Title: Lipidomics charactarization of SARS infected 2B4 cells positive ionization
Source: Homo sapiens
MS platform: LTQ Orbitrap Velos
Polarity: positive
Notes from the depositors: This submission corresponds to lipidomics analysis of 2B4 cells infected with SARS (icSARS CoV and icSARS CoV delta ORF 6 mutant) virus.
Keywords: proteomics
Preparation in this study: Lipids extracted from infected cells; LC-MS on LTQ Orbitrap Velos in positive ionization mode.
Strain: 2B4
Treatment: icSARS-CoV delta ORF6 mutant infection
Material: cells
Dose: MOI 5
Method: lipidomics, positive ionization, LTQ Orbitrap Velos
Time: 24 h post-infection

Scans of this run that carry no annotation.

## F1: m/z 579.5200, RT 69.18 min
(266.2346, 100%) (239.1920, 89%) (267.2269, 73%) (265.2131, 68%) (240.1740, 50%) (505.5236, 25%) (314.2361, 24%) (241.1516, 22%) (248.2145, 21%) (322.2547, 20%)
(571.0980, 20%) (323.2635, 18%) (249.2533, 18%) (137.1337, 18%) (315.2831, 15%) (247.2143, 14%) (313.3029, 14%) (165.1683, 13%)

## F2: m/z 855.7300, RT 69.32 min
(599.5206, 100%) (573.5182, 54%) (600.5308, 38%) (574.5019, 19%) (571.5007, 12%) (577.5463, 10%) (627.5707, 6%) (551.5270, 6%) (578.5442, 6%) (572.4819, 4%)

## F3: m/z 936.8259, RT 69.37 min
(919.9031, 100%) (676.6410, 29%) (651.5404, 28%) (591.5760, 27%) (589.7355, 25%) (654.6456, 20%) (918.8926, 18%) (677.5997, 14%) (652.6723, 14%) (653.6058, 13%)
(606.6407, 11%) (675.9229, 10%) (655.6593, 9%) (283.0154, 8%) (637.6162, 7%) (629.4984, 6%) (339.2868, 6%) (370.4203, 5%)

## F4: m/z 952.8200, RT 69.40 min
(605.5980, 100%) (935.8487, 70%) (651.5651, 27%) (653.5701, 19%) (579.5694, 8%) (313.2210, 7%) (633.6780, 5%) (679.5977, 5%)

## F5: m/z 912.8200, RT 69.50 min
(628.5314, 100%) (894.8198, 72%) (895.8779, 56%) (627.5759, 42%) (652.5262, 39%) (630.5587, 20%) (656.6628, 19%) (606.6371, 14%) (282.9427, 13%) (565.5895, 12%)
(629.6133, 11%) (554.6016, 11%) (605.5547, 7%) (591.5295, 7%) (564.5757, 7%) (655.6652, 7%) (563.5420, 7%) (341.2803, 6%)

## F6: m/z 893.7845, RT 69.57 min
(563.5596, 100%) (611.5589, 49%) (651.5479, 24%) (653.5812, 16%) (313.2244, 15%) (593.5514, 14%) (594.5570, 12%) (592.5690, 9%) (875.7829, 8%) (579.5626, 8%)
(876.8185, 7%) (637.5828, 6%) (619.5955, 6%) (580.5501, 6%) (620.5911, 5%) (606.5641, 5%) (369.2550, 5%) (578.5316, 4%)

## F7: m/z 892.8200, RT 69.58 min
(593.5593, 100%) (592.5690, 95%) (875.8174, 52%) (579.5543, 49%) (619.5752, 47%) (591.5696, 47%) (578.5447, 46%) (605.5678, 35%) (618.5908, 33%) (604.5806, 25%)
(607.5846, 17%) (606.5655, 15%) (590.5558, 12%) (577.5582, 12%) (564.5643, 9%) (563.5508, 9%) (565.5468, 8%) (617.5663, 8%)

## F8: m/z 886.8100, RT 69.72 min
(869.8243, 100%) (538.5496, 27%) (539.5467, 19%) (613.5530, 9%) (612.5530, 8%) (537.6016, 8%) (282.9573, 8%) (587.6415, 6%) (626.5381, 6%) (868.8300, 6%)
(627.6570, 6%) (602.5837, 5%) (629.6703, 4%)

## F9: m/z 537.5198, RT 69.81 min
(520.0734, 100%) (281.1716, 53%) (537.5137, 44%) (521.1156, 35%) (225.1251, 25%) (504.0956, 24%) (297.2313, 17%) (263.2232, 15%) (282.1792, 15%) (155.1444, 12%)
(505.1689, 10%) (141.1066, 10%) (239.2395, 9%) (308.3166, 8%) (127.0519, 8%) (169.1986, 7%) (309.3610, 7%) (183.1290, 6%)

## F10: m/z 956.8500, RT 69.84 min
(939.8716, 100%) (655.5948, 19%) (607.5864, 16%) (606.5693, 16%) (657.6111, 16%) (654.5818, 12%) (656.6293, 11%) (605.6031, 6%) (921.8735, 4%)

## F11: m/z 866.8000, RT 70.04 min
(593.5737, 100%) (592.5885, 88%) (579.5438, 83%) (567.5568, 80%) (566.5312, 75%) (565.5573, 72%) (578.5466, 66%) (564.5256, 47%) (581.5745, 36%) (580.5609, 31%)
(849.8271, 27%) (591.5839, 24%) (552.5121, 18%) (577.5560, 17%) (553.5219, 17%) (607.5575, 15%) (563.5004, 15%) (551.5836, 9%)

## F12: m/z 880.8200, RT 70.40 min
(607.5604, 100%) (579.5607, 91%) (606.5931, 83%) (578.5660, 67%) (581.5599, 49%) (580.5604, 47%) (605.6018, 21%) (577.5728, 21%) (863.8217, 21%) (552.5431, 18%)
(553.5369, 16%) (551.5428, 7%) (608.1871, 6%) (635.6849, 4%)

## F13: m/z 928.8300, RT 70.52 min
(607.6105, 100%) (911.8508, 69%) (627.5701, 45%) (287.2017, 11%) (629.5814, 8%) (655.6219, 5%) (269.1923, 4%) (341.2888, 4%) (605.6778, 4%)

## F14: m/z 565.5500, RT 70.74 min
(309.2960, 100%) (281.2937, 95%) (239.1414, 82%) (253.2014, 80%) (547.5582, 44%) (548.4194, 40%) (169.2038, 39%) (297.2421, 34%) (291.2433, 33%) (325.2606, 31%)
(263.3233, 31%) (141.1378, 30%) (183.2239, 29%) (123.1279, 29%) (225.1708, 24%) (151.1664, 23%) (137.1398, 22%) (327.4044, 19%)

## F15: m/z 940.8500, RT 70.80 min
(923.9190, 100%) (922.8636, 33%) (656.5880, 24%) (655.6955, 21%) (592.6877, 17%) (659.7237, 14%) (593.6349, 13%) (641.6697, 9%) (591.7209, 8%) (653.7051, 7%)
(640.6891, 7%) (685.7079, 6%) (684.6895, 5%) (600.4150, 5%) (606.6848, 5%) (613.7976, 5%) (667.7317, 5%) (657.7489, 5%)

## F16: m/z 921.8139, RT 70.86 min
(591.5887, 100%) (639.5573, 42%) (651.5183, 23%) (313.2130, 13%) (653.5500, 13%) (903.8084, 8%) (611.5545, 5%) (637.6051, 5%) (369.2535, 4%) (620.5736, 4%)

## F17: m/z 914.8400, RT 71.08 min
(897.8656, 100%) (896.9421, 36%) (630.5765, 35%) (615.6017, 20%) (654.7314, 19%) (658.9871, 17%) (629.6570, 16%) (608.6187, 15%) (283.0925, 13%) (631.6082, 11%)
(290.2894, 11%) (653.8674, 11%) (556.5273, 10%) (607.7314, 10%) (632.6688, 9%) (565.8109, 9%) (566.6429, 9%) (567.6841, 8%)

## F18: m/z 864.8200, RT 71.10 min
(591.6309, 100%) (565.5454, 87%) (577.5130, 65%) (563.5320, 38%) (847.8400, 35%) (579.6148, 35%) (564.5340, 20%) (551.6170, 13%) (847.1882, 11%) (590.6008, 11%)
(605.6667, 9%) (578.5481, 7%) (593.6939, 7%) (592.5366, 4%)

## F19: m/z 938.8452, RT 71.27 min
(656.6064, 100%) (682.6134, 84%) (628.5999, 68%) (921.9072, 60%) (654.6705, 52%) (655.5936, 49%) (600.5952, 48%) (653.6238, 36%) (599.5330, 34%) (627.7034, 33%)
(681.6648, 31%) (572.5501, 20%) (591.6675, 15%) (571.5613, 14%) (660.7112, 13%) (678.6246, 12%) (710.7374, 10%) (634.7010, 10%)

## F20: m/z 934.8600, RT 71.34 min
(635.6561, 100%) (917.9218, 93%) (634.6340, 84%) (607.6334, 80%) (633.6373, 76%) (606.6252, 75%) (661.6740, 57%) (578.5701, 56%) (579.5745, 50%) (632.6315, 44%)
(660.6575, 35%) (605.5926, 28%) (577.5690, 17%) (550.5457, 15%) (631.6362, 15%) (551.5134, 14%) (659.7424, 12%) (689.7148, 10%)

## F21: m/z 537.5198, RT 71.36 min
(281.2284, 100%) (520.1801, 52%) (225.1961, 48%) (263.2375, 25%) (521.1195, 24%) (297.3330, 22%) (169.1521, 21%) (155.1510, 21%) (141.0828, 19%) (504.1188, 18%)
(519.5186, 14%) (127.1526, 12%) (183.1550, 9%) (309.3118, 9%) (113.0873, 8%) (282.2346, 8%) (99.1372, 7%) (137.0724, 5%)

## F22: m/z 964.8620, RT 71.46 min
(619.6478, 100%) (947.9030, 77%) (682.6823, 59%) (708.7303, 15%) (680.6478, 13%) (626.6487, 13%) (625.7052, 12%) (598.5392, 12%) (654.6605, 12%) (681.6714, 10%)
(600.5948, 10%) (597.6102, 10%) (707.6223, 8%) (679.6665, 8%) (710.7420, 7%) (683.7243, 7%) (599.5233, 7%) (665.6749, 7%)

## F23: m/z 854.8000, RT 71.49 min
(581.5449, 100%) (580.5693, 86%) (553.5317, 71%) (552.5306, 68%) (579.5774, 24%) (551.5310, 21%) (582.1786, 5%) (609.6655, 4%)

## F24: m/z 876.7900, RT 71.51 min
(577.5611, 100%) (603.5831, 47%) (859.8134, 13%) (575.5324, 8%) (605.5634, 6%)

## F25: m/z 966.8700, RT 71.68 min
(949.9203, 100%) (620.6597, 24%) (619.6669, 23%) (636.6946, 15%) (949.0770, 12%) (654.6027, 10%) (621.5753, 9%) (682.5753, 8%) (950.7051, 7%) (313.2562, 6%)
(681.6432, 6%) (314.2154, 5%) (626.6370, 5%) (881.8951, 5%) (663.9196, 4%) (653.5060, 4%) (635.6452, 4%)

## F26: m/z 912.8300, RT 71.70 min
(628.5444, 100%) (627.5192, 61%) (656.5762, 58%) (630.5572, 56%) (652.5975, 32%) (655.6458, 21%) (602.5903, 19%) (600.6102, 18%) (629.5768, 13%) (606.6606, 12%)
(601.6126, 11%) (684.7532, 10%) (282.9191, 9%) (599.6088, 8%) (574.5606, 8%) (895.9054, 8%) (651.6389, 6%) (573.5383, 6%)

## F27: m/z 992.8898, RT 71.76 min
(975.9515, 100%) (645.6838, 37%) (693.7050, 9%) (647.7508, 6%) (974.9620, 6%) (907.8054, 5%) (735.6485, 5%) (956.8813, 5%) (733.8143, 5%) (719.5720, 4%)
(611.6287, 4%) (295.1761, 4%)

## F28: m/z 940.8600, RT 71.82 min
(923.8288, 100%) (595.7239, 25%) (593.7206, 18%) (594.7364, 14%) (641.6267, 11%) (639.6738, 11%) (653.5490, 9%) (627.7308, 9%) (656.5970, 9%) (600.6600, 9%)
(591.6531, 8%) (922.2794, 7%) (425.5229, 7%) (657.7653, 7%) (602.5657, 6%) (613.6389, 6%) (667.7120, 5%) (628.6703, 5%)

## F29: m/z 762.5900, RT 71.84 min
(184.0178, 100%) (185.0030, 28%) (577.5914, 23%) (186.0296, 8%)

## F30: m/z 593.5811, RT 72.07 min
(309.2865, 100%) (584.9343, 79%) (585.5549, 58%) (253.2040, 49%) (575.4711, 47%) (183.2116, 44%) (281.1631, 37%) (576.5398, 27%) (197.1069, 26%) (325.3579, 26%)
(267.2783, 22%) (291.2106, 19%) (155.1496, 18%) (297.3663, 17%) (141.1762, 16%) (327.2259, 15%) (319.3128, 13%) (577.2833, 13%)

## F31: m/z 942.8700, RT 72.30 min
(925.9695, 100%) (925.0096, 38%) (659.6791, 34%) (811.8522, 15%) (857.5493, 14%) (658.9621, 13%) (615.7398, 13%) (613.7496, 13%) (609.0587, 12%) (591.4681, 11%)
(907.9551, 11%) (594.6696, 10%) (629.7285, 10%) (661.6490, 10%) (630.4813, 9%) (619.7280, 9%) (643.7440, 8%) (884.5792, 7%)

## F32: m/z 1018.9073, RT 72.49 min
(673.7007, 100%) (1001.9086, 73%) (719.6621, 19%) (736.7000, 10%) (651.6484, 7%) (625.6713, 5%) (735.7254, 5%) (738.7397, 5%) (652.6498, 4%) (1001.0316, 4%)
(649.6639, 4%)

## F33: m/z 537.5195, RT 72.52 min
(520.0251, 100%) (281.1987, 54%) (521.1003, 31%) (504.1956, 26%) (225.1783, 14%) (297.2941, 12%) (282.0977, 11%) (141.1391, 10%) (263.2975, 10%) (169.1076, 10%)
(239.2025, 8%) (505.1927, 8%) (127.0874, 6%)

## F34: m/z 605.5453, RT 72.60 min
(605.5410, 100%) (265.2105, 29%) (267.2275, 11%) (321.2428, 6%) (247.1889, 5%) (341.3269, 4%) (293.3352, 4%) (531.6085, 4%) (266.2552, 3%) (149.0824, 3%)
(249.1764, 2%) (135.0411, 2%) (349.3079, 2%) (137.1572, 2%) (549.4773, 2%) (165.0704, 1%) (275.2207, 1%) (151.0797, 1%)

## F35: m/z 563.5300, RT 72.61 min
(307.2654, 100%) (289.2760, 45%) (281.1660, 27%) (225.2285, 12%) (297.3196, 12%) (149.1205, 11%) (191.1760, 11%) (263.3313, 10%) (121.0679, 10%) (265.3076, 9%)
(123.0274, 9%) (323.3698, 9%) (151.1269, 7%) (219.1759, 7%) (239.2325, 7%) (179.1703, 7%) (251.2194, 7%) (163.1390, 7%)

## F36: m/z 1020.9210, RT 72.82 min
(1003.9894, 100%) (673.7499, 36%) (721.7518, 13%) (1002.8599, 8%) (663.8279, 6%) (935.6501, 5%) (653.5344, 4%)

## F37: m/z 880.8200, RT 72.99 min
(607.5992, 100%) (579.5698, 85%) (551.5271, 44%) (635.6061, 10%) (580.5787, 6%) (578.5778, 4%) (581.5925, 4%) (606.6553, 4%)

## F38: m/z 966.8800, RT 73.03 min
(966.8698, 100%) (621.6663, 37%) (949.9805, 20%) (710.8050, 10%) (684.6763, 7%) (709.7538, 6%) (625.5588, 5%) (598.6420, 4%) (653.6365, 4%) (881.7943, 4%)
(681.9924, 4%) (665.6446, 3%) (682.7092, 3%) (686.6562, 3%) (693.7286, 3%) (683.7490, 3%) (685.6469, 2%) (609.5915, 2%)

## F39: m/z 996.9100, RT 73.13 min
(979.9522, 100%) (628.6766, 19%) (669.7033, 14%) (648.7229, 13%) (978.9900, 10%) (649.6696, 10%) (697.6631, 9%) (658.8129, 8%) (647.7361, 7%) (712.7041, 6%)
(690.9045, 5%) (715.8030, 5%) (627.6266, 5%) (299.3069, 5%) (668.4222, 4%)

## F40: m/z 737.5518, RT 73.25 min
(263.3272, 100%) (719.7182, 96%) (663.5298, 47%) (475.3464, 44%) (184.0659, 30%) (664.6789, 22%) (591.6025, 22%) (186.1222, 20%) (451.4360, 19%) (613.6618, 16%)
(315.2069, 15%) (371.3609, 15%) (617.4512, 14%) (583.6180, 14%) (580.5945, 13%) (163.1384, 13%) (677.5744, 12%) (381.6774, 12%)

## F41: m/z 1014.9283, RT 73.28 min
(715.6837, 100%) (603.5785, 51%) (997.9579, 32%) (687.6798, 26%) (631.6063, 22%) (716.3276, 4%)

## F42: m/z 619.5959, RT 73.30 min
(363.3306, 100%) (345.4242, 54%) (391.3773, 54%) (373.3980, 23%) (247.2326, 10%) (165.1968, 8%) (337.3605, 8%) (169.2073, 7%) (135.1321, 7%) (265.2160, 7%)
(289.2500, 7%) (233.2250, 7%) (219.1865, 7%) (364.3820, 7%) (281.3098, 6%) (205.0694, 6%) (179.1996, 6%) (137.0773, 6%)

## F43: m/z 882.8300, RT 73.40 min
(581.5647, 100%) (580.5839, 88%) (609.6238, 42%) (608.6083, 35%) (579.5897, 26%) (552.5266, 10%) (553.5282, 9%) (607.6125, 8%)

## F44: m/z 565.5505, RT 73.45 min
(309.2405, 100%) (253.2109, 56%) (297.2822, 34%) (183.1316, 30%) (239.2273, 25%) (281.2053, 24%) (141.0889, 22%) (197.1527, 19%) (113.0821, 17%) (547.5311, 16%)
(155.1062, 15%) (127.1685, 13%) (211.2230, 12%) (548.5205, 7%) (299.3704, 6%) (337.2097, 6%) (341.3962, 5%) (123.0843, 5%)

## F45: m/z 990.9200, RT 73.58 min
(691.6727, 100%) (690.6725, 83%) (689.6870, 69%) (973.9482, 63%) (717.6992, 60%) (578.5466, 50%) (606.5914, 49%) (688.6638, 43%) (579.5332, 42%) (607.5937, 42%)
(716.6967, 33%) (605.5729, 30%) (577.5593, 21%) (604.5712, 19%) (663.6672, 11%) (662.7123, 9%) (715.9952, 9%) (603.5789, 8%)

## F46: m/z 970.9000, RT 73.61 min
(970.9066, 100%) (953.9544, 75%) (952.8107, 26%) (885.9840, 26%) (628.7350, 12%) (687.6334, 9%) (669.7211, 9%) (603.3952, 8%) (752.6807, 8%) (624.2791, 8%)
(671.6461, 7%) (686.8243, 7%) (625.5911, 6%) (646.7604, 6%) (811.3572, 5%) (697.7162, 5%) (645.3696, 5%) (731.3497, 5%)

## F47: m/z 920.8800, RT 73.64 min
(575.5219, 100%) (664.7077, 76%) (903.8240, 73%) (619.6598, 68%) (605.6545, 67%) (621.8416, 66%) (635.7484, 58%) (661.6602, 48%) (636.7194, 40%) (647.6872, 40%)
(633.7365, 39%) (607.6769, 34%) (912.3753, 32%) (649.8210, 29%) (283.2117, 28%) (638.7870, 26%) (593.6573, 26%) (620.9039, 25%)

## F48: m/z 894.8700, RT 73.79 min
(621.6051, 100%) (607.5803, 37%) (593.5565, 36%) (635.5667, 29%) (551.4581, 26%) (565.5211, 26%) (877.3914, 22%) (537.5804, 18%) (649.7629, 14%) (579.6484, 14%)
(620.6862, 12%) (549.5740, 12%) (594.5839, 9%) (810.6667, 9%) (595.6647, 8%) (878.0161, 8%) (592.6587, 7%) (613.5045, 6%)

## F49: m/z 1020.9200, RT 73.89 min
(675.7156, 100%) (1003.8826, 65%) (663.7761, 33%) (738.7850, 24%) (712.7185, 19%) (624.6321, 16%) (740.7043, 13%) (719.7590, 12%) (721.6555, 12%) (737.7158, 11%)
(651.5240, 9%) (735.8442, 7%) (625.7109, 7%) (739.6602, 6%) (936.5504, 5%) (311.2872, 5%) (623.5366, 4%) (650.5807, 4%)

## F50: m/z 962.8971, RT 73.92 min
(689.6885, 100%) (577.5473, 80%) (663.6523, 73%) (551.5220, 19%) (661.6379, 17%) (945.9981, 14%) (717.7335, 12%) (579.5847, 12%) (549.6019, 11%) (635.6248, 5%)
(605.5604, 4%)

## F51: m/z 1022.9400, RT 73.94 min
(1005.9481, 100%) (675.7856, 52%) (677.8348, 14%) (1005.1138, 11%) (723.8602, 10%) (691.7521, 9%) (676.7969, 9%) (692.7339, 9%) (1006.6655, 9%) (653.0474, 8%)
(988.0627, 7%) (639.7590, 6%) (766.7596, 6%) (654.1692, 6%) (738.7612, 6%) (981.1302, 5%) (611.5744, 5%) (426.2799, 5%)

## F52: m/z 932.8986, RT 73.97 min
(633.5864, 100%) (605.5743, 55%) (631.6526, 40%) (577.5029, 31%) (603.6296, 25%) (915.9172, 25%) (659.6640, 24%) (673.5346, 19%) (286.9426, 17%) (661.6331, 9%)
(549.6095, 8%) (687.7114, 6%) (606.3209, 4%)

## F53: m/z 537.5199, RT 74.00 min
(520.1262, 100%) (281.1884, 45%) (521.1438, 20%) (504.1010, 17%) (282.1238, 12%) (505.1833, 9%) (225.2776, 8%) (141.0907, 8%) (239.2951, 7%) (263.1755, 6%)
(99.0725, 6%) (169.1155, 5%) (297.2736, 4%)

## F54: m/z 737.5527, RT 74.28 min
(263.2518, 100%) (663.5159, 32%) (613.6010, 23%) (677.5701, 18%) (719.6608, 18%) (425.4551, 17%) (303.2985, 16%) (639.6346, 16%) (601.5800, 15%) (184.1246, 13%)
(509.7810, 13%) (604.5932, 12%) (245.2702, 12%) (426.3857, 11%) (570.6497, 11%) (265.2029, 10%) (608.6302, 10%) (433.3455, 9%)

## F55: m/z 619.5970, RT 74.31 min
(363.4025, 100%) (345.3791, 65%) (601.5916, 54%) (602.5650, 43%) (391.4550, 33%) (335.3777, 32%) (211.2562, 27%) (219.1957, 25%) (293.3375, 25%) (309.3683, 18%)
(349.2714, 18%) (281.3174, 17%) (321.2403, 16%) (239.2813, 16%) (519.3751, 14%) (289.3470, 13%) (165.1834, 13%) (265.2286, 12%)

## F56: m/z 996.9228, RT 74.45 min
(979.9066, 100%) (649.7988, 30%) (978.9681, 16%) (723.7525, 14%) (911.8260, 14%) (711.7701, 7%) (980.5460, 5%) (741.4645, 4%) (936.9430, 4%) (714.0333, 4%)

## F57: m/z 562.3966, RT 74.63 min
(544.5435, 100%) (545.4882, 92%) (280.3123, 74%) (279.3231, 34%) (502.2732, 27%) (520.6372, 19%) (527.5037, 18%) (546.3391, 17%) (300.2131, 14%) (506.2178, 14%)
(553.9315, 14%) (475.3226, 14%) (265.1733, 13%) (551.9076, 13%) (416.0714, 13%) (547.0048, 13%) (408.4273, 12%) (504.3520, 11%)

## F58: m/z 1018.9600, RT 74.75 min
(719.7149, 100%) (718.7274, 69%) (717.7182, 44%) (1001.9772, 40%) (605.5986, 39%) (604.6347, 29%) (606.5974, 27%) (607.5777, 27%) (716.7872, 25%) (691.7825, 21%)
(690.7910, 20%) (633.6144, 17%) (632.6056, 15%) (603.5475, 12%) (634.5535, 9%) (635.6609, 8%) (689.7438, 8%) (715.7646, 6%)

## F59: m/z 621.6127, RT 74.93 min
(621.6151, 100%) (365.3400, 92%) (309.3010, 53%) (603.6219, 52%) (239.2862, 50%) (297.2285, 40%) (225.2765, 35%) (183.1788, 31%) (141.1021, 28%) (211.2270, 28%)
(155.0887, 27%) (604.7271, 13%) (337.2384, 12%) (113.1051, 9%) (267.3063, 8%) (291.2839, 8%) (393.4336, 7%) (257.2399, 7%)

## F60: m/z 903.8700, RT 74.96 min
(647.6697, 100%) (604.5980, 16%) (619.6479, 10%) (551.5830, 9%) (886.9156, 6%) (603.6393, 5%)
